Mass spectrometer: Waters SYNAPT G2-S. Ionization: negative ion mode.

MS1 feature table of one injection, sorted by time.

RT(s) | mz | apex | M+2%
15 | 219.845 | 2.1e2 | -
37 | 164.056 | 7.9e2 | -
38 | 112.985 | 3.1e3 | -
39 | 124.991 | 2.7e3 | -
39 | 215.032 | 2.6e3 | -
39 | 389.013 | 1.1e3 | -
39 | 217.030 | 7.3e2 | -
39 | 154.017 | 6.2e2 | -
39 | 245.043 | 2.8e2 | -
40 | 300.039 | 4.1e3 | -
40 | 701.191 | 2.7e3 | -
40 | 209.066 | 2.6e3 | -
40 | 503.162 | 2.5e3 | -
40 | 254.034 | 2.4e3 | -
40 | 182.012 | 2.1e3 | -
40 | 835.284 | 1.9e3 | -
40 | 212.022 | 1.7e3 | -
40 | 711.220 | 1.4e3 | -
40 | 373.039 | 1.3e3 | -
40 | 220.082 | 1.1e3 | -
40 | 181.018 | 1.1e3 | -
40 | 143.034 | 1.1e3 | -
40 | 267.072 | 1.1e3 | -
40 | 226.038 | 1.0e3 | -
40 | 308.098 | 9.2e2 | -
40 | 203.067 | 8.8e2 | -
40 | 703.191 | 8.1e2 | -
40 | 237.061 | 7.3e2 | -
40 | 281.087 | 7.3e2 | -
40 | 141.019 | 6.0e2 | -
40 | 259.013 | 5.6e2 | -
41 | 763.190 | 3.7e3 | -
41 | 144.030 | 3.3e3 | -
41 | 387.114 | 2.8e3 | -
41 | 205.035 | 1.9e3 | -
41 | 163.024 | 1.3e3 | -
41 | 113.024 | 1.2e3 | -
41 | 190.018 | 1.0e3 | -
41 | 126.019 | 9.9e2 | -
41 | 628.176 | 9.5e2 | -
41 | 225.051 | 9.5e2 | -
41 | 132.030 | 9.2e2 | -
41 | 240.018 | 7.2e2 | -
41 | 355.088 | 7.0e2 | -
41 | 203.019 | 6.4e2 | -
41 | 876.313 | 6.3e2 | -
41 | 128.035 | 5.5e2 | -
41 | 202.035 | 5.5e2 | -
41 | 289.070 | 4.4e2 | -
41 | 673.228 | 3.6e2 | -
42 | 111.019 | 3.8e3 | -
42 | 273.028 | 3.1e3 | -
42 | 207.051 | 1.1e3 | -
42 | 298.024 | 1.0e3 | -
42 | 119.034 | 7.4e2 | -
42 | 171.006 | 6.5e2 | -
42 | 187.108 | 5.7e2 | -
42 | 291.068 | 4.9e2 | -
43 | 146.045 | 2.6e3 | -
43 | 106.980 | 1.6e3 | -
43 | 243.018 | 1.6e3 | -
43 | 163.061 | 1.3e3 | -
43 | 337.078 | 1.1e3 | -
43 | 211.001 | 7.8e2 | -
43 | 322.044 | 7.4e2 | -
43 | 338.051 | 4.3e2 | -
43 | 164.986 | 4.1e2 | -
43 | 281.045 | 3.9e2 | -
43 | 114.018 | 3.5e2 | -
44 | 351.098 | 2.8e3 | -
44 | 159.029 | 2.6e3 | -
44 | 236.059 | 2.3e3 | -
44 | 188.056 | 2.1e3 | -
44 | 272.993 | 1.3e3 | -
44 | 314.019 | 1.2e3 | -
44 | 252.055 | 9.8e2 | -
44 | 115.039 | 7.0e2 | -
44 | 178.018 | 6.7e2 | -
44 | 157.014 | 5.6e2 | -
44 | 234.062 | 3.5e2 | -
46 | 208.028 | 9.1e2 | -
46 | 291.036 | 7.3e2 | -
46 | 338.017 | 3.2e2 | -
47 | 424.050 | 4.2e3 | -
47 | 235.040 | 1.4e3 | -
47 | 492.963 | 1.0e3 | -
47 | 310.968 | 9.9e2 | -
47 | 111.254 | 9.5e2 | -
47 | 191.399 | 8.2e2 | -
47 | 111.226 | 7.5e2 | -
47 | 191.347 | 7.0e2 | -
47 | 111.214 | 6.2e2 | -
47 | 191.338 | 5.2e2 | -
47 | 191.442 | 5.2e2 | -
47 | 443.987 | 4.8e2 | -
47 | 457.940 | 3.7e2 | -
47 | 1087.297 | 3.3e2 | -
47 | 325.076 | 3.2e2 | -
47 | 111.271 | 2.9e2 | -
47 | 191.309 | 2.7e2 | -
47 | 332.953 | 2.7e2 | -
48 | 435.959 | 4.2e3 | -
48 | 1181.349 | 2.2e3 | -
48 | 635.011 | 1.8e3 | -
48 | 650.985 | 1.3e3 | 21
48 | 331.127 | 9.5e2 | -
48 | 111.237 | 8.6e2 | -
48 | 191.409 | 7.9e2 | -
48 | 111.247 | 7.5e2 | -
48 | 191.435 | 7.0e2 | -
48 | 191.420 | 6.7e2 | -
48 | 191.457 | 6.2e2 | -
48 | 391.969 | 5.5e2 | -
48 | 152.986 | 5.3e2 | -
48 | 331.947 | 5.1e2 | -
48 | 191.289 | 5.0e2 | -
48 | 301.973 | 4.8e2 | -
48 | 283.962 | 2.8e2 | -
49 | 458.958 | 2.0e3 | -
49 | 191.367 | 7.8e2 | -
49 | 111.220 | 7.8e2 | -
49 | 191.427 | 6.5e2 | -
49 | 597.042 | 6.2e2 | -
49 | 473.913 | 5.4e2 | -
49 | 619.038 | 5.2e2 | -
49 | 191.465 | 4.8e2 | -
49 | 601.131 | 3.7e2 | -
50 | 442.984 | 3.4e3 | -
50 | 103.039 | 1.2e3 | -
50 | 505.047 | 1.1e3 | -
50 | 326.943 | 4.9e2 | -
50 | 464.970 | 4.6e2 | -
50 | 391.033 | 3.2e2 | -
51 | 347.039 | 1.9e3 | -
51 | 271.057 | 1.4e3 | -
51 | 435.090 | 1.4e3 | -
51 | 314.099 | 4.9e2 | -
51 | 186.041 | 4.2e2 | -
51 | 430.042 | 3.9e2 | -
52 | 273.028 | 3.8e3 | -
52 | 428.044 | 2.9e3 | -
52 | 156.030 | 1.3e3 | -
52 | 256.094 | 1.3e3 | -
52 | 111.020 | 9.6e2 | -
52 | 195.050 | 7.6e2 | -
52 | 112.040 | 6.8e2 | -
52 | 267.109 | 5.1e2 | -
52 | 158.046 | 4.7e2 | -
52 | 565.063 | 2.5e2 | -
53 | 388.038 | 3.7e3 | -
53 | 199.024 | 3.7e3 | -
53 | 327.072 | 3.2e3 | -
53 | 155.035 | 2.8e3 | -
53 | 323.028 | 2.3e3 | -
53 | 210.044 | 2.3e3 | -
53 | 362.050 | 1.8e3 | -
53 | 189.981 | 1.6e3 | -
53 | 127.039 | 1.5e3 | -
53 | 236.023 | 1.3e3 | -
53 | 313.115 | 8.4e2 | -
53 | 182.996 | 8.3e2 | -
53 | 367.033 | 5.8e2 | -
53 | 261.008 | 4.4e2 | -
53 | 111.178 | 3.5e2 | -
54 | 124.040 | 2.0e3 | -
54 | 329.088 | 1.8e3 | -
54 | 130.051 | 1.5e3 | -
54 | 206.049 | 1.0e3 | -
54 | 173.057 | 9.6e2 | -
54 | 165.019 | 7.6e2 | -
54 | 218.013 | 7.4e2 | -
54 | 266.034 | 4.3e2 | -
55 | 287.041 | 3.7e3 | -
55 | 128.035 | 3.3e3 | -
55 | 204.052 | 2.6e3 | -
55 | 145.014 | 2.1e3 | -
55 | 268.049 | 1.7e3 | -
55 | 160.061 | 1.6e3 | -
55 | 133.050 | 1.3e3 | -
55 | 279.019 | 1.1e3 | -
55 | 131.035 | 9.1e2 | -
55 | 236.971 | 8.6e2 | -
55 | 551.161 | 8.4e2 | -
55 | 244.975 | 5.0e2 | -
55 | 172.061 | 4.6e2 | -
55 | 567.056 | 4.0e2 | -
57 | 358.027 | 3.7e3 | -
57 | 205.034 | 1.4e3 | -
57 | 252.018 | 1.1e3 | -
57 | 253.047 | 5.3e2 | -
57 | 184.956 | 3.7e2 | -
58 | 387.018 | 3.4e3 | -
58 | 435.958 | 1.5e3 | -
58 | 343.028 | 1.3e3 | -
58 | 373.038 | 1.3e3 | -
58 | 322.893 | 8.8e2 | -
58 | 389.012 | 6.7e2 | -
58 | 284.938 | 6.1e2 | -
58 | 338.047 | 5.9e2 | -
58 | 424.974 | 3.2e2 | -
